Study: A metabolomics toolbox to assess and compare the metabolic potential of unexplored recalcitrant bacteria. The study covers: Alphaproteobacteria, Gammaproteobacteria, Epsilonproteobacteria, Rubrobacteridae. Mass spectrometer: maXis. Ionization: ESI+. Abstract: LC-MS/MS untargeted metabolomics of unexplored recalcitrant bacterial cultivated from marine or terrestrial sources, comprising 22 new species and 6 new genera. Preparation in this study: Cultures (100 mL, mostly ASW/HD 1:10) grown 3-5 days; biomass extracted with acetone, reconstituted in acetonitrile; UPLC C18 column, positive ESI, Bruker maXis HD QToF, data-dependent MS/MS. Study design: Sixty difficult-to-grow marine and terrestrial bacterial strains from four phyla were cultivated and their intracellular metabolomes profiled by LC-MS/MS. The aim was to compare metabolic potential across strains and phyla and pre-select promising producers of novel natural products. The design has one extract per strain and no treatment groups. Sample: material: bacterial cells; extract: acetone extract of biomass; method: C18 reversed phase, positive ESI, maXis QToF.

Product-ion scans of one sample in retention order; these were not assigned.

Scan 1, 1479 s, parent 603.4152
      Mass   Relative
    90.977         30
   129.988         31
   226.951         66
   265.963        140
   401.936         16
   603.416        999

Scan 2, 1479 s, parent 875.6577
      Mass   Relative
    90.977         56
   129.988         36
   226.951         89
   265.963         36
   362.927         38
   401.935         21
   430.913         25
   875.656        999

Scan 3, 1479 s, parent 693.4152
      Mass   Relative
   590.409         39
   603.420         46
   603.917         63
   625.428        999
   625.931        698
   626.431        266
   626.934         90

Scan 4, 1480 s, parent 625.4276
      Mass   Relative
   624.447          8
   624.948          7
   625.427        999

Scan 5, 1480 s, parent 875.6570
      Mass   Relative
    90.976         25
   129.987         18
   226.951         54
   265.963         26
   362.928         16
   875.656        999

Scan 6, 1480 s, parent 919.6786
      Mass   Relative
    90.977         16
   129.988         17
   226.953         16
   265.963         32
   401.939         12
   919.682        999

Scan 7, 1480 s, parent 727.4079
      Mass   Relative
    90.977         64
   158.964         52
   226.952         55
   625.428        999
   625.929        742
   626.430        266
   626.932        124

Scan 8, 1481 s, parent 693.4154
      Mass   Relative
   625.428        999
   625.929        665
   626.430        341
   626.932         77

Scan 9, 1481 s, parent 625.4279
      Mass   Relative
   624.448          9
   624.949          8
   625.428        999

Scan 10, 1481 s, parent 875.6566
      Mass   Relative
    90.977         12
   129.987          8
   226.951         10
   265.963         14
   401.937          8
   875.657        999

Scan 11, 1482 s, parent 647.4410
      Mass   Relative
   265.962         21
   612.422         23
   647.441        999

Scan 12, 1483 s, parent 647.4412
      Mass   Relative
   265.963         14
   309.279          9
   581.401          6
   647.441        999

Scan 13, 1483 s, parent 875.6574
      Mass   Relative
    90.977         10
   129.987          7
   226.950         13
   265.964         12
   875.658        999

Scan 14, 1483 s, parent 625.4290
      Mass   Relative
   624.450         21
   624.951         16
   625.429        999
   625.540          9

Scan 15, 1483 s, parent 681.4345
      Mass   Relative
   612.421         72
   612.922         46
   615.494        226
   616.497         56
   625.930         57
   647.441        999
   647.944        761
   648.445        321
   648.946        134

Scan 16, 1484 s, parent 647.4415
      Mass   Relative
   265.963          8
   307.264          8
   309.279          9
   647.441        999

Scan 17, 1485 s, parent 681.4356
      Mass   Relative
   265.963         26
   615.496         96
   647.441        999
   647.943        798
   648.444        303
   648.945         94

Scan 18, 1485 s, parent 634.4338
      Mass   Relative
    90.976         80
   226.952        180
   362.927         29
   634.434        999

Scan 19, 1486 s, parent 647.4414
      Mass   Relative
   265.964          7
   307.264          8
   309.279          9
   647.442        999

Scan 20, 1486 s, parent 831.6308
      Mass   Relative
   265.963         20
   831.632        999

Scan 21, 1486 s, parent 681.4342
      Mass   Relative
   304.971         25
   615.496         32
   647.441        999
   647.943        730
   648.445        313
   648.946         81
   649.449         30

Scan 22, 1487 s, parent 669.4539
      Mass   Relative
   603.416         28
   634.431         59
   634.935         42
   635.434         20
   669.455        999

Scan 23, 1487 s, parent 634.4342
      Mass   Relative
    90.977         91
   158.965         22
   226.952        205
   362.926         40
   634.433        999

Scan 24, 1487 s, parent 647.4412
      Mass   Relative
   265.962         12
   304.973          6
   307.263          6
   309.278         10
   647.440        999

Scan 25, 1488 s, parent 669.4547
      Mass   Relative
   307.262          9
   309.280         11
   603.415         12
   634.432         14
   634.935         12
   669.454        999

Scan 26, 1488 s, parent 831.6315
      Mass   Relative
   226.951         14
   831.631        999

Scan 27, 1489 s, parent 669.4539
      Mass   Relative
   307.263         10
   309.278         15
   634.435          7
   669.454        999

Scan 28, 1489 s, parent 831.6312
      Mass   Relative
   265.960         24
   831.631        999

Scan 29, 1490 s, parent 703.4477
      Mass   Relative
    90.977        102
   158.964         38
   226.951        136
   362.925         48
   647.436         28
   669.455        999
   669.955        729
   670.457        317
   670.957         87

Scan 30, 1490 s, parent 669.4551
      Mass   Relative
   307.264         15
   309.279         18
   310.284          5
   669.455        999

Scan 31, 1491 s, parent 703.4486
      Mass   Relative
    90.977         70
   158.964         32
   226.952        118
   362.928         74
   647.443         25
   669.456        999
   669.958        744
   670.459        339
   670.961         90
   671.461         39

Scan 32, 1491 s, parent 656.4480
      Mass   Relative
   625.429         27
   656.447        999

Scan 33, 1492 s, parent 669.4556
      Mass   Relative
   307.263         14
   309.280         16
   669.456        999

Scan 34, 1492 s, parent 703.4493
      Mass   Relative
    90.977         60
   226.952        119
   362.927         44
   430.915         27
   669.456        999
   669.957        866
   670.459        350
   670.962        132
   671.465         29

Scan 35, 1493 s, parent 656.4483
      Mass   Relative
   655.438         86
   655.939         52
   656.447        999

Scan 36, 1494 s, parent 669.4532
      Mass   Relative
   307.263         11
   309.280         21
   669.454        999

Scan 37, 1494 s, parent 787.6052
      Mass   Relative
   669.455        103
   669.958         41
   787.606        999

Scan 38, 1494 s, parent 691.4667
      Mass   Relative
   656.446         35
   656.948         32
   657.449         15
   691.468        999

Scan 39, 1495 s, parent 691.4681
      Mass   Relative
   307.264         12
   309.279         15
   656.446         10
   656.948         12
   691.468        999

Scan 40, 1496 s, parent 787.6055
      Mass   Relative
   669.459         32
   787.606        999

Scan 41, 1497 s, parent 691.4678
      Mass   Relative
   307.264         14
   309.279         20
   310.284          6
   691.468        999

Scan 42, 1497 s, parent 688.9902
      Mass   Relative
    95.086        111
   307.264        653
   308.265        151
   309.280        999
   310.283        183
   687.463        514

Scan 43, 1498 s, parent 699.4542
      Mass   Relative
    90.977         53
   226.952         56
   669.456         59
   697.494         58
   699.456        999

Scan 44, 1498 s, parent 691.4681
      Mass   Relative
   307.263         21
   308.267          7
   309.279         29
   310.282         10
   691.468        999

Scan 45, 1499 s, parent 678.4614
      Mass   Relative
   642.925         20
   678.460        999

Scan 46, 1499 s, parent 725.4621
      Mass   Relative
   691.468        999
   691.969        808
   692.471        299
   692.974        111
   693.475         31

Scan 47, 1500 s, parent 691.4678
      Mass   Relative
   307.264         26
   308.267          5
   309.279         29
   310.284          8
   691.468        999

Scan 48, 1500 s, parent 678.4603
      Mass   Relative
   283.263         22
   678.460        999

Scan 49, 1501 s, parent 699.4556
      Mass   Relative
   226.951         60
   699.456        999

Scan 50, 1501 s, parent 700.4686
      Mass   Relative
   226.952         62
   281.247         37
   669.455         92
   669.956         56
   700.471        999

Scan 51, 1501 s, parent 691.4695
      Mass   Relative
   307.264         18
   308.267          7
   309.279         26
   310.283          7
   691.468        999

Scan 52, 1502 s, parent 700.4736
      Mass   Relative
    90.976         37
   226.952         42
   362.926         47
   669.456         84
   669.958         57
   700.471        999

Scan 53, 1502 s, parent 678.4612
      Mass   Relative
   642.426         25
   678.460        999

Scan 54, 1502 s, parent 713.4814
      Mass   Relative
   129.987         24
   226.952         17
   265.963         57
   304.974         24
   307.264         29
   309.280         21
   678.459         41
   678.964         28
   679.459         17
   713.481        999

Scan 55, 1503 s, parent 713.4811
      Mass   Relative
   129.988         28
   226.951         12
   265.963         54
   304.974         19
   307.262         19
   309.279         34
   678.459         19
   678.962         17
   713.480        999

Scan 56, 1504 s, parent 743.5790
      Mass   Relative
    90.977         88
   129.988         42
   226.952        165
   265.963        188
   401.938         37
   691.468         44
   691.968         42
   713.480        144
   743.579        999

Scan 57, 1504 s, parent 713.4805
      Mass   Relative
    90.976          7
   129.988         15
   226.952          8
   265.963         30
   304.972         16
   307.264         28
   309.279         28
   310.283          7
   713.481        999

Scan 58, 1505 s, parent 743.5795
      Mass   Relative
    90.977         69
   129.987         42
   226.951        119
   265.962        182
   401.937         35
   691.466         40
   691.973         35
   713.480        243
   713.979         72
   743.579        999

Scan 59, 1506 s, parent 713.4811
      Mass   Relative
   129.988         13
   226.952          7
   265.963         27
   304.975         10
   307.263         25
   308.267          7
   309.279         30
   310.283          9
   713.481        999

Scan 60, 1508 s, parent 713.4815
      Mass   Relative
    85.998          7
   129.987          9
   226.953          6
   265.962         17
   304.974          9
   307.264         22
   308.267          8
   309.280         32
   310.283          7
   713.482        999
